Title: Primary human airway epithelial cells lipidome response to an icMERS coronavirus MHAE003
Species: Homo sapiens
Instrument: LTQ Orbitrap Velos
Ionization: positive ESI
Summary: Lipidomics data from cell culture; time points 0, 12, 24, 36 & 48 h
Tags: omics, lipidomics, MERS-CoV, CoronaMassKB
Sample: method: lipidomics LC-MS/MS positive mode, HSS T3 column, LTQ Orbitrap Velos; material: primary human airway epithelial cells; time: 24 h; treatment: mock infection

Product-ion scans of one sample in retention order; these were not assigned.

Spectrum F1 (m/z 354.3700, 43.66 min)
175.163|100
267.086|7
297.283|26
312.327|4
334.982|3
337.385|73
338.272|3

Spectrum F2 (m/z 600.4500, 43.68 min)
360.275|18
377.425|11
426.746|10
468.766|9
487.732|16
488.709|9
513.694|37
526.730|11
540.697|14
542.684|10
543.691|25
544.649|29
557.658|14
558.575|20
564.750|19
581.855|44
582.859|100
583.741|32

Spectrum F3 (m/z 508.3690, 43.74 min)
315.851|5
450.663|3
472.693|12
490.653|100
491.571|7
493.724|3

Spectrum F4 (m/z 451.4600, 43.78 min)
111.060|6
127.155|4
139.114|7
376.764|14
393.671|17
395.439|100
396.362|5
409.672|6
423.671|17
432.660|12
435.661|5

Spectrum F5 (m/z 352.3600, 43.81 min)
111.120|100
112.132|8
137.173|10
142.096|29
151.190|15
152.101|8
170.206|56
171.031|12
227.128|18
233.098|12
241.141|23
266.777|10
298.370|8
307.671|20

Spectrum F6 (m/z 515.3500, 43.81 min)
402.227|11
403.197|5
403.233|15
443.385|4
458.290|27
459.293|100
515.356|17

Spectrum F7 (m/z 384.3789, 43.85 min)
101.117|4
103.071|43
132.091|16
175.196|38
244.232|6
256.235|4
313.369|6
325.340|11
355.329|10
357.384|6
367.432|100

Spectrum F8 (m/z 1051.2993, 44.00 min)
648.555|21
684.723|20
795.692|24
841.550|49
869.873|23
881.259|20
892.793|23
924.174|23
930.683|23
939.118|35
939.991|68
949.656|25
966.001|36
966.814|100
991.897|77
993.902|33
1032.533|49
1033.506|52

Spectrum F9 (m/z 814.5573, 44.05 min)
184.106|29
433.384|7
476.557|5
489.466|9
620.644|5
629.786|100
673.779|10
702.731|5
716.751|4
727.777|6
740.758|18
755.793|9
756.778|7
778.963|12
780.837|24
783.098|4
796.807|96
797.680|7

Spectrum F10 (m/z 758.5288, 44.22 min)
184.116|61
184.779|6
281.133|28
341.203|5
355.283|4
390.406|4
429.248|14
503.249|37
573.684|100
574.441|5
616.651|3
617.719|45
644.677|5
646.692|8
698.663|5
699.747|16
740.747|26
741.556|7

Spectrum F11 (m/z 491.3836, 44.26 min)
179.220|13
191.198|10
333.370|11
393.466|11
403.320|15
427.683|10
431.495|81
432.440|14
434.659|23
435.482|55
446.402|8
449.538|12
455.526|51
461.566|100
463.531|32
472.670|36
474.522|39
482.976|12

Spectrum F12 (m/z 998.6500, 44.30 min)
493.706|30
494.832|9
549.813|9
654.928|15
753.702|8
837.133|9
853.937|11
858.997|10
878.794|43
886.056|15
913.928|21
926.622|10
938.969|9
963.186|8
963.916|8
978.787|8
980.961|100
981.999|16

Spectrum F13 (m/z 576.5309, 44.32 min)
197.227|15
309.369|55
352.436|100
447.652|10
463.703|19
465.532|62
513.720|7
516.736|6
517.752|24
518.663|16
519.766|15
520.714|13
540.741|7
557.682|29
558.696|77
559.660|23

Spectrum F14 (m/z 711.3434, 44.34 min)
337.415|3
475.482|5
575.697|5
692.725|5
694.389|100
695.036|3

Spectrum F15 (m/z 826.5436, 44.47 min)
184.087|100
544.591|5
641.648|15
685.863|4
713.752|5
714.825|13
739.672|12
749.542|3
766.868|6
767.810|11
768.813|5
792.923|6
808.793|93
809.818|10

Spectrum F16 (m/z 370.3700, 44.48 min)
156.191|4
226.269|8
240.256|10
311.290|5
325.914|4
329.250|5
343.252|7
353.108|100
354.048|6

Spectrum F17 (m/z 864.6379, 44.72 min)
255.322|100
256.165|5
487.530|5
805.647|6
847.046|7
847.880|34

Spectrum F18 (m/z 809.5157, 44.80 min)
184.192|40
453.375|17
481.357|13
483.408|14
501.488|17
572.614|16
624.793|22
626.682|22
668.786|15
711.966|14
724.764|77
735.611|32
749.831|33
750.771|86
751.939|19
791.782|70
792.755|60
800.926|100

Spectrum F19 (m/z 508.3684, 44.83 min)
123.117|3
138.127|4
314.341|100
452.338|3
462.356|8
490.463|6

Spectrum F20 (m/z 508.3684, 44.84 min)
315.134|68
420.676|4
445.506|5
448.701|4
449.967|4
450.690|8
452.550|11
472.716|9
476.716|6
480.664|5
489.672|30
490.674|100
499.818|3

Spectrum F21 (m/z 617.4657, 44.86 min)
500.702|13
505.803|18
525.778|9
529.740|9
539.851|7
543.830|9
545.602|7
557.737|14
559.734|21
561.526|38
562.340|7
571.816|10
572.734|12
581.774|13
583.861|6
585.746|8
599.698|100
600.670|15

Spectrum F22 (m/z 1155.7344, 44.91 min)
589.495|13
761.446|23
866.004|23
872.811|14
923.305|36
931.882|22
975.633|16
1004.415|21
1013.985|21
1017.503|32
1018.967|13
1043.231|18
1044.331|30
1073.667|14
1100.000|31
1114.415|30
1137.789|100
1138.649|23

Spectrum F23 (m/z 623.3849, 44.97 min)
399.135|9
455.197|62
511.260|100
567.323|26

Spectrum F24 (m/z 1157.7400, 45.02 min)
492.775|16
585.854|16
603.648|19
692.713|14
829.492|15
881.956|11
886.938|18
930.828|15
963.323|15
969.164|12
987.405|13
1017.514|20
1098.277|13
1115.635|20
1119.935|11
1139.845|56
1141.259|100
1153.457|14

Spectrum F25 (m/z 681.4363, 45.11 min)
184.081|28
419.477|15
459.457|13
560.151|23
569.693|100
576.865|13
593.714|19
607.875|18
617.699|34
618.737|30
623.693|53
624.565|23
625.787|57
635.368|22
645.861|15
662.772|41
663.715|92
664.720|43

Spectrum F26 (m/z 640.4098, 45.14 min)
352.350|6
528.803|6
538.750|7
542.632|11
550.871|16
559.722|23
568.819|28
577.698|18
580.535|14
582.622|32
583.834|11
584.617|15
595.649|9
596.751|11
605.755|9
622.037|26
622.871|100
623.792|59

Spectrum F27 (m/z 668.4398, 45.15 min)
455.197|25
511.260|100
567.323|74
623.385|17

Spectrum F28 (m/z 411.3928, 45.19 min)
115.122|100
127.028|10
140.126|3
153.197|11
171.176|56
171.800|5
185.167|54
185.838|4
199.242|3
200.224|40
243.246|34
353.393|3
355.359|76
369.350|4
394.484|9

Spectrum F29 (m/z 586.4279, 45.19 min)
93.926|10
106.916|9
121.997|9
123.080|11
150.060|9
164.012|9
166.122|85
177.053|9
196.068|10
214.164|10
236.737|10
264.094|10
320.126|100
349.099|9
441.067|9
514.438|25
567.591|14
569.197|11

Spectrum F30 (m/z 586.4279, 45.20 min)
320.234|99
445.548|17
447.687|8
459.533|6
512.598|6
514.697|21
523.624|16
526.542|14
528.663|14
530.012|11
530.654|19
539.790|9
541.687|11
550.781|16
567.789|24
568.666|100
569.542|58
577.690|8

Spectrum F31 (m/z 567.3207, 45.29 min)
343.073|3
399.135|31
455.197|100
511.260|78

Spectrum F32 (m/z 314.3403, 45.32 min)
57.087|5
69.103|4
76.102|3
99.131|7
265.729|3
288.123|3
297.098|100
297.995|5
310.287|5

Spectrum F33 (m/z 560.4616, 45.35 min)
138.133|12
251.284|18
364.331|4
388.441|5
447.791|5
448.507|100
486.595|58
502.790|7
503.796|23
504.926|5
515.550|4
541.604|10
542.669|35
543.670|6

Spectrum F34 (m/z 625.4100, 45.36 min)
201.130|4
251.229|9
341.265|7
387.404|6
411.490|7
503.584|7
513.503|6
515.544|28
517.604|36
533.550|44
568.617|17
569.545|67
607.620|100

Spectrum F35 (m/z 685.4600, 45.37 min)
341.135|13
342.090|8
355.146|13
356.273|14
429.229|48
430.194|81
446.265|5
449.403|11
553.864|6
572.684|8
573.693|5
625.401|10
626.645|100
628.876|7
629.704|6
666.812|12
667.783|44
668.655|13

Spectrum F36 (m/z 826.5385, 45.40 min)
184.134|51
618.911|10
641.796|13
643.718|10
657.698|15
685.821|14
712.733|12
714.930|18
724.828|13
739.976|13
752.856|15
767.870|13
768.955|17
783.711|11
792.919|29
808.851|100
809.864|16
816.014|13

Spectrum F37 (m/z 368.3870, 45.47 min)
97.122|63
125.030|42
200.252|38
282.796|41
321.816|31
325.113|100
325.972|43
338.421|31
339.744|23

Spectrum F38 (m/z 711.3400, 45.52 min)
475.510|20
575.754|11
692.806|6
693.798|15
694.551|100

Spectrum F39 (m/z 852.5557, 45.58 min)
287.131|77
575.755|11
597.664|10
657.945|19
667.855|15
712.850|9
724.823|9
738.267|10
739.851|11
747.840|9
778.796|9
792.878|11
793.818|27
808.945|9
809.586|10
818.892|14
834.810|100
835.637|26

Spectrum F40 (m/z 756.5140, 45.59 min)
110.021|3
120.966|14
146.982|3
184.073|80
207.998|100
549.486|26
571.469|12
615.496|4

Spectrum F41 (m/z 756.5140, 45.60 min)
184.106|29
208.036|56
549.695|56
571.656|47
615.724|100
644.830|21
657.787|13
658.796|32
669.657|64
682.839|20
696.957|12
697.745|39
698.847|11
713.764|10
720.930|11
721.624|11
738.740|87
739.803|14

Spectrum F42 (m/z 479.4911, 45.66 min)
140.143|100
404.474|34
405.489|38
419.514|4
421.510|5
422.670|7
423.495|19
434.491|16
460.545|78
462.537|7

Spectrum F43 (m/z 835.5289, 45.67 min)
283.247|16
357.300|28
481.374|24
497.483|17
553.590|45
575.796|63
581.615|27
662.160|14
704.034|20
705.802|15
748.747|57
750.871|74
751.663|15
761.828|40
775.898|22
776.932|62
801.063|16
817.751|100

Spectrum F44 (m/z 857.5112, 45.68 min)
283.093|100
283.714|9
575.682|47
597.715|64
615.711|9

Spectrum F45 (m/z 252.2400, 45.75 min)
138.179|93
140.178|53
141.039|5
153.194|100
153.944|8

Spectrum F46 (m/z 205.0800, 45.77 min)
53.007|11
109.135|15
164.864|12
173.189|8
177.165|100

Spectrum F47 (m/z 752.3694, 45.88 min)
184.097|52
363.426|32
390.415|100
391.295|8
414.416|5
568.740|4
609.725|4
611.803|27
651.752|5
653.806|10
689.794|6
691.762|6
692.761|23
693.684|14
694.839|7
733.915|14
734.781|50
735.757|7

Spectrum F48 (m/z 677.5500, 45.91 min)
184.073|100
185.077|27
186.077|12

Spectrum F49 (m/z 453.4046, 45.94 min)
378.857|4
381.148|16
394.727|4
397.463|100

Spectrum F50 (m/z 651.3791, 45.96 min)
149.101|4
177.126|9
363.273|15
419.353|47
445.366|14
475.426|46
529.424|4
595.485|100
633.689|3

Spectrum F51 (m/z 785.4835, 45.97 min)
184.073|100
185.077|8
307.109|9
363.172|79
419.234|44
475.298|8
644.531|3
671.374|3

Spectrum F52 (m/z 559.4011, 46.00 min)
446.820|4
485.512|4
501.656|10
502.843|100
503.608|36
504.367|4
513.669|6
514.604|6
523.659|5
540.720|21
541.650|89
542.584|9

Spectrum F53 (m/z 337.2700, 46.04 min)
81.065|14
97.124|19
111.130|11
127.154|3
133.170|7
149.193|8
151.095|21
153.178|7
163.144|3
165.195|25
193.224|9
235.261|7
245.288|50
267.333|16
319.397|100
320.300|6

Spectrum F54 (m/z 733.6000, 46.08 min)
184.168|100
185.095|14
309.383|9
548.767|25
549.795|9
592.654|32
617.659|9
621.747|7
657.677|29
673.766|9
674.961|9
675.696|51
677.562|12
678.627|19
692.697|9
715.820|45
716.752|16
722.573|19

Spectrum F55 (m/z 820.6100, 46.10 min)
256.044|17
459.512|5
460.487|4
481.421|13
482.472|12
487.516|6
515.575|5
801.989|4
802.925|20
803.861|100

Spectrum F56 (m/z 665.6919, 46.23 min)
492.728|5
498.704|6
541.645|11
542.669|4
543.709|5
547.630|5
552.663|5
553.508|7
605.779|11
607.746|5
608.683|19
609.578|100
620.683|5
629.781|4
630.766|12
647.664|31
648.747|16
657.752|4

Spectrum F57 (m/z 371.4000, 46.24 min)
116.968|14
195.036|100
268.949|6
310.996|8
329.007|9
353.044|3

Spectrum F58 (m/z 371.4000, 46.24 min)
129.124|11
147.140|13
171.078|13
195.135|17
203.227|10
241.268|10
259.271|36
287.164|9
295.158|8
311.238|14
313.340|4
325.353|4
329.124|78
330.106|9
353.369|44
355.209|100
371.396|96

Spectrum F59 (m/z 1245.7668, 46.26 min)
556.825|30
718.876|33
750.645|30
751.701|36
850.182|58
934.516|39
966.908|41
1043.178|100
1047.240|35
1059.407|60
1063.909|62
1104.125|76
1131.967|72
1134.529|70
1160.415|49
1185.926|38
1187.832|30
1228.076|42

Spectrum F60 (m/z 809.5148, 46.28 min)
184.142|14
501.724|14
544.725|20
572.789|25
624.798|46
668.848|100
696.108|13
697.879|30
698.835|30
714.954|14
724.801|61
747.085|14
748.707|19
749.951|24
750.820|72
775.750|20
791.828|88
792.767|15
